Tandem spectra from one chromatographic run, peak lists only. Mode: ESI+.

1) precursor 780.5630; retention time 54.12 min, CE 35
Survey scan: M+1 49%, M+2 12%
mass/charge,Intensity (%)
309.2905,8
335.3170,11
337.3498,7
495.4945,6
569.5236,31
587.4138,100

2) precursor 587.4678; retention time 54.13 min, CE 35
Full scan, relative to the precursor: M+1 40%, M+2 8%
mass/charge,Intensity (%)
309.2798,5
337.4077,4
397.2758,5
449.3573,5
475.4339,7
477.3934,15
489.3152,13
495.4788,34
503.4691,8
513.4116,13
517.2894,5
531.3085,5
569.4167,100

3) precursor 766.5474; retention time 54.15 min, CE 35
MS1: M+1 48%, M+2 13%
mass/charge,Intensity (%)
569.4037,14
587.3514,100
731.2361,4

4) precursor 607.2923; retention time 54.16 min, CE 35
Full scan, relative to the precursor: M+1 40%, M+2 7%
mass/charge,Intensity (%)
547.3491,100
548.4402,4

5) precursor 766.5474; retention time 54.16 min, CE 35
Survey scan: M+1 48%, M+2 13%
mass/charge,Intensity (%)
337.3388,4
570.8184,5
588.4183,100

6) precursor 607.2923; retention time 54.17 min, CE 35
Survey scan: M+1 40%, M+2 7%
mass/charge,Intensity (%)
547.3392,100
548.3043,39

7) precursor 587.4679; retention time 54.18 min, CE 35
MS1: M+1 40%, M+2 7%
mass/charge,Intensity (%)
309.3052,4
337.2625,5
397.4268,5
463.4291,6
475.4995,11
477.5374,13
489.3425,12
495.4813,36
503.4448,11
513.4172,16
531.4390,7
569.5283,100

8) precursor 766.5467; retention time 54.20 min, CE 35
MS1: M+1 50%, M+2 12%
mass/charge,Intensity (%)
569.4683,13
587.4402,100
731.2778,4

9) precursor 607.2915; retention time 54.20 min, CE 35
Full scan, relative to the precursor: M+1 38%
mass/charge,Intensity (%)
547.3320,100
548.3157,7

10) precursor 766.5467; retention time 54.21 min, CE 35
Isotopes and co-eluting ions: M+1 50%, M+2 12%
mass/charge,Intensity (%)
335.1135,6
336.7946,6
421.3052,4
569.4218,11
570.3587,16
587.3419,23
588.5374,100
649.1887,4
688.1969,5
732.3774,5
749.4540,8
750.3864,4

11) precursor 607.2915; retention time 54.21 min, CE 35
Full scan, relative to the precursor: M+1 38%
mass/charge,Intensity (%)
547.3073,100
548.3404,43

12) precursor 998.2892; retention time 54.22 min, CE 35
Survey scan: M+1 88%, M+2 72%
mass/charge,Intensity (%)
281.1708,41
295.2457,11
324.9830,14
338.3828,39
341.1107,23
368.7166,31
371.0418,19
415.0218,19
429.0731,49
503.1065,64
592.7097,20
642.2312,14
650.1345,15
677.5561,13
718.5474,37
805.8262,25
880.9473,23
916.4446,25
928.9332,33
961.8054,74
962.5901,100
965.3623,28

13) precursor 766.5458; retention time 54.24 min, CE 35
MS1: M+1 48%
mass/charge,Intensity (%)
569.4799,13
587.4050,100

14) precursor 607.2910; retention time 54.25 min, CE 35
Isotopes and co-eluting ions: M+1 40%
mass/charge,Intensity (%)
547.3387,100
548.3313,8

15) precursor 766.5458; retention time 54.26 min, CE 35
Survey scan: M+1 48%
mass/charge,Intensity (%)
308.3438,4
310.1505,4
372.4157,8
449.4620,4
557.2130,6
569.2867,10
570.5816,10
587.4249,4
588.5101,100
643.5601,5
690.5471,5
718.7101,6
739.1791,9
748.0203,6
749.3063,17
750.1349,9
750.9582,6

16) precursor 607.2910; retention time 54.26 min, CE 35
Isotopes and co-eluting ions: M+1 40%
mass/charge,Intensity (%)
547.3825,100
548.3106,39

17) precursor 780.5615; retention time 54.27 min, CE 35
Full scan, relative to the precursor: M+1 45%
mass/charge,Intensity (%)
307.2504,8
309.2998,4
335.3129,5
337.2881,12
495.3493,6
569.5018,28
587.3721,100

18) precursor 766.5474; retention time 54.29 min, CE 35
mass/charge,Intensity (%)
337.2199,4
569.4218,14
587.4156,100
731.2018,5

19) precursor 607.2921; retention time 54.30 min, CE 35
mass/charge,Intensity (%)
547.3309,100
548.3853,5

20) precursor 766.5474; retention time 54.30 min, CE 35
mass/charge,Intensity (%)
467.4329,6
514.1583,5
569.8181,9
570.4879,13
587.3777,24
588.4105,100
731.1555,6
736.0584,4

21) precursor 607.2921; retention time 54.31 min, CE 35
mass/charge,Intensity (%)
547.2927,100
548.3381,39

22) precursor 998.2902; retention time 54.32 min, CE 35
mass/charge,Intensity (%)
325.2045,9
337.2197,50
338.3126,6
339.2357,10
340.9536,7
355.0046,10
391.2926,5
420.6888,8
429.1523,21
434.4343,6
448.7972,12
515.5873,7
518.5977,20
623.4824,9
624.7158,19
641.3780,27
642.6189,100
687.6117,6
930.7732,8
945.1196,11
961.5413,16
962.2697,5

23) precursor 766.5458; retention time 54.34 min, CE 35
mass/charge,Intensity (%)
337.3386,4
569.4389,14
587.3835,100
731.1826,5

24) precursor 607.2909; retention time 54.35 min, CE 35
mass/charge,Intensity (%)
547.2797,100
548.3216,8

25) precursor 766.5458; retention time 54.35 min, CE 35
mass/charge,Intensity (%)
229.0054,4
335.2618,5
336.1949,6
337.3859,9
391.6826,7
420.9711,4
462.5443,9
474.2041,6
529.4119,4
569.7712,16
570.8294,4
587.3873,47
588.5298,100
640.4531,5
641.5771,6
657.0612,7
658.1468,5
714.3011,6
732.1097,9
734.9229,6
749.1592,8
749.7999,8

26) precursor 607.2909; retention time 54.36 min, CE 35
mass/charge,Intensity (%)
547.3734,100
548.2907,46

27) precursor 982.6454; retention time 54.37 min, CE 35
mass/charge,Intensity (%)
355.0369,14
360.7183,24
452.3460,45
543.1953,26
560.7303,16
595.1979,25
623.6381,47
636.9278,25
641.4481,100
767.3307,10
893.4886,26
915.1534,36
947.3879,16

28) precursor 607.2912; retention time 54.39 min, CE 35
mass/charge,Intensity (%)
547.3032,100
548.2606,33

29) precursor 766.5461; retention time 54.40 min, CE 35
mass/charge,Intensity (%)
337.0901,9
477.4843,5
569.3591,18
587.3777,100
717.5352,4
748.5744,8

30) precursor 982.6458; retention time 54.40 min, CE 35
mass/charge,Intensity (%)
361.2378,71
444.1422,12
515.6205,32
522.5085,79
549.7020,38
585.5631,23
641.3162,97
645.3157,12
669.6470,40
683.5377,54
704.4679,48
785.5212,20
798.2496,48
819.7644,21
840.4150,33
914.8447,40
946.8091,42
947.5479,17
963.4294,100

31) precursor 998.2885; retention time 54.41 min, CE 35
mass/charge,Intensity (%)
307.3683,4
337.3346,38
338.2778,32
348.3455,9
354.9450,13
361.2645,5
378.3005,10
419.2550,4
426.1366,4
502.8624,12
544.7490,5
550.6597,6
623.5312,17
624.4272,30
641.4395,45
642.3354,100
685.8239,4
769.9218,4
786.5820,5
865.4520,5
923.6792,10
962.4932,27

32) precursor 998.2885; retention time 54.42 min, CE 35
mass/charge,Intensity (%)
281.1984,20
309.9714,25
327.0692,19
336.1633,19
337.2385,24
338.3092,36
370.8674,20
428.7812,22
444.5048,19
465.1653,16
482.8375,20
492.5541,24
520.2487,23
533.7599,21
641.4705,53
642.4326,37
643.5549,100
667.5085,38
846.5862,22
962.3701,34
963.4105,79
965.8768,16

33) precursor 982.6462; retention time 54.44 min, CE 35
mass/charge,Intensity (%)
337.3719,40
549.5585,4
623.5365,19
641.4104,100
785.3162,12

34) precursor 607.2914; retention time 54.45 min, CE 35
mass/charge,Intensity (%)
547.3138,100
548.3002,10

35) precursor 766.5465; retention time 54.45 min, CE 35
mass/charge,Intensity (%)
339.1093,5
543.3090,4
569.5669,19
587.5109,100
665.4067,4
717.4326,5
747.7671,8
749.0601,5

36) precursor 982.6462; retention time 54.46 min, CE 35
mass/charge,Intensity (%)
329.3028,19
337.4053,17
517.6132,18
624.5261,24
641.5994,100
654.9712,33
682.1116,22
725.7125,29
786.0391,15
819.4532,21
822.4840,18
857.6689,36
897.2098,20
933.4142,21
948.8058,21
966.0823,25

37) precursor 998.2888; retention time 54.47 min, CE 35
mass/charge,Intensity (%)
288.3044,7
325.1506,19
337.2956,56
338.3423,33
355.1020,15
361.1807,5
361.8109,9
370.9637,6
434.4661,6
493.4163,5
499.4358,5
526.1119,7
532.2859,10
550.4478,7
623.4664,14
624.4684,47
641.4361,48
642.3790,100
643.0182,7
913.6503,8
962.6050,18
979.9603,5

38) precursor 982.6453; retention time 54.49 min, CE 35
mass/charge,Intensity (%)
337.2682,36
623.4966,19
641.5411,100
785.3920,9

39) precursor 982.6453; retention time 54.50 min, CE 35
mass/charge,Intensity (%)
285.0666,33
289.3610,49
309.3766,39
325.7775,24
430.0619,32
546.6937,34
577.4015,52
624.5759,28
641.1622,19
642.4932,69
645.6217,73
655.0176,29
705.1364,100
858.1893,39
907.7684,43
939.0452,59
964.3715,15

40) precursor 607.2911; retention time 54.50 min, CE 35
mass/charge,Intensity (%)
547.2364,100
548.2720,12

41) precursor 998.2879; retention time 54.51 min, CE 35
mass/charge,Intensity (%)
288.3589,7
319.3833,9
337.2364,68
338.3575,66
339.3628,12
361.4222,16
375.4329,9
437.7957,6
447.1259,6
453.6905,7
458.3465,8
472.6990,8
502.8495,15
504.5555,14
518.6297,8
522.6603,10
550.5347,9
568.6625,7
624.6091,46
641.3904,49
642.4968,100
828.7500,9

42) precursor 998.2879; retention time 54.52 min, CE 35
mass/charge,Intensity (%)
286.9678,33
319.3065,20
328.3895,32
338.4205,55
339.3380,10
361.7444,15
362.3518,21
363.3894,16
421.3014,21
430.0385,40
444.1173,14
445.0773,32
568.2303,58
624.7294,28
641.1827,34
642.6204,70
643.5117,38
645.7092,13
786.0643,26
884.9337,10
945.5798,31
962.8212,100

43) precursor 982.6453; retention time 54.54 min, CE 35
mass/charge,Intensity (%)
337.3638,36
549.4854,5
623.5353,18
641.4506,100
785.4830,9

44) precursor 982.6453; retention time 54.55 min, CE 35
mass/charge,Intensity (%)
301.2680,18
375.3118,24
402.4969,19
417.0299,13
496.5703,38
593.8101,93
641.1726,78
641.8278,53
650.5386,12
775.4972,28
787.7449,35
897.3218,68
925.5392,27
932.6519,100
951.9482,94

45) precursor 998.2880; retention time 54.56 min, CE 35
mass/charge,Intensity (%)
287.2484,8
337.2547,59
338.3719,38
358.4267,5
361.3767,6
362.3441,6
462.4047,5
491.2651,4
499.2972,11
503.2596,6
532.2397,9
550.2441,7
568.4589,4
623.5144,10
624.6623,12
641.4023,42
642.4788,100
962.5830,6

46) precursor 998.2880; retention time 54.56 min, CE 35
mass/charge,Intensity (%)
337.1479,51
338.2565,100
339.2393,12
340.9973,15
363.6624,8
370.9421,14
394.6982,14
404.4263,17
429.3014,21
502.6832,9
514.4629,11
551.6358,29
641.5092,31
642.5097,39
643.5123,86
663.5632,24
673.3694,9
769.5822,17
787.2283,14
923.3379,16
952.6863,11
963.6875,58

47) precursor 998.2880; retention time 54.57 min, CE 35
mass/charge,Intensity (%)
281.0065,22
339.1727,19
341.0007,18
342.0845,12
363.4065,27
380.3118,9
395.2806,11
420.4925,23
428.9732,17
447.0986,30
455.3829,18
503.2286,40
505.1486,20
563.7159,28
571.0372,15
625.2883,51
643.5306,14
685.6949,37
787.2595,14
825.8160,13
935.9324,11
964.4093,100

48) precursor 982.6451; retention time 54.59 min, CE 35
mass/charge,Intensity (%)
337.2778,37
361.2572,5
549.3337,5
623.4254,19
641.3941,100
785.1848,12

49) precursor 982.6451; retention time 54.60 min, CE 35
mass/charge,Intensity (%)
419.4567,34
541.2068,18
551.1281,17
639.2831,100
641.8644,27
705.2888,13
856.4351,57
865.6404,42
947.8522,39

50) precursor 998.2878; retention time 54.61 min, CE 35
mass/charge,Intensity (%)
337.4080,74
338.3578,24
340.3836,10
362.2137,12
370.1855,4
398.4373,8
418.9934,5
429.1829,5
490.5297,5
503.0267,5
550.6530,5
568.0611,4
570.1293,5
606.7111,4
617.4754,4
623.5157,6
624.4556,17
636.3679,8
641.5487,15
642.5479,100
962.3018,18

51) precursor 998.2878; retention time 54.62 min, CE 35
mass/charge,Intensity (%)
287.0950,15
337.3975,41
355.0602,40
359.2852,15
361.6556,19
429.0092,38
440.7678,17
503.1245,24
503.8005,56
513.3578,18
550.4255,29
601.4338,14
642.7134,97
643.6511,100
647.6760,25
670.5229,19
707.3455,25
740.6510,19
870.2228,19
885.6794,47
962.1663,56
963.2109,79

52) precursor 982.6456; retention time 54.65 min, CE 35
mass/charge,Intensity (%)
337.2773,33
549.5431,5
623.4323,19
641.3943,100
785.3395,13

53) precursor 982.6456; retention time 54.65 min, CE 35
mass/charge,Intensity (%)
428.9855,34
546.2126,100
642.2146,75
687.3052,67
785.2947,79
786.5485,77
801.8096,13
835.7891,20
965.7321,83

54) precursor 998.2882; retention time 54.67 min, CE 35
mass/charge,Intensity (%)
288.3439,9
337.3501,68
338.3403,31
339.3461,7
372.7151,5
380.3688,5
425.2311,4
428.6928,6
438.4518,4
440.3716,4
529.5886,4
550.2820,15
557.1129,9
623.4689,7
624.6671,11
633.3061,5
641.3412,23
642.4310,100
685.2765,5
786.3041,6
895.2373,5
962.6296,11

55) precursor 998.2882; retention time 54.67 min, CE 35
mass/charge,Intensity (%)
337.6505,38
338.3901,40
339.3174,16
341.1904,17
341.9147,9
429.1488,33
502.6758,43
517.9805,16
518.9980,11
545.4858,7
549.4640,15
605.5115,15
625.5898,10
641.4677,13
642.2444,42
643.5247,32
669.8107,11
913.8132,9
927.2927,11
931.8462,13
962.8447,100
963.9005,31

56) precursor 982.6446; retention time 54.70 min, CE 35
mass/charge,Intensity (%)
337.2738,36
549.4341,5
623.5295,22
641.4207,100
785.3926,11

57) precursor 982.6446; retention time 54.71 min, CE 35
mass/charge,Intensity (%)
282.8750,27
401.9114,69
503.4908,37
571.5337,36
624.8923,29
660.3954,27
738.6827,100
742.8098,48
768.0234,39
877.6188,65
894.7410,67
902.4625,23

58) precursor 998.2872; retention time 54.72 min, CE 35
mass/charge,Intensity (%)
287.1490,8
288.6860,8
337.3570,52
338.3216,27
360.9250,7
362.3528,5
434.2876,7
485.0551,5
544.6621,4
549.2548,8
550.7576,4
610.3353,7
624.3896,17
641.3856,16
642.5427,100
670.6403,4
716.4675,5
729.7184,6
835.1306,6
883.4490,7
962.5988,18

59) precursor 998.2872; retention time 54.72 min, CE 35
mass/charge,Intensity (%)
282.0097,27
316.3209,17
337.2065,85
338.3630,100
417.1054,17
471.4038,19
499.7773,18
502.2026,17
504.1871,37
624.5443,31
642.8196,46
643.5150,98
701.4592,29
769.6794,25
826.5703,39
831.5529,18
921.3994,19
926.4783,22
931.6779,26
962.9451,92
980.3892,24
981.4913,18

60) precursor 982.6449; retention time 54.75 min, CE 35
mass/charge,Intensity (%)
337.3181,36
549.4871,4
623.5306,20
641.4069,100
785.4545,12

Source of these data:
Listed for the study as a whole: Physcomitrium patens, blank sample
Instrument: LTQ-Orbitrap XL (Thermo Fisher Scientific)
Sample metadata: organism: Physcomitrium patens; strain: Gransden; tissue: gametophore; treatment: 18O treatment
Project: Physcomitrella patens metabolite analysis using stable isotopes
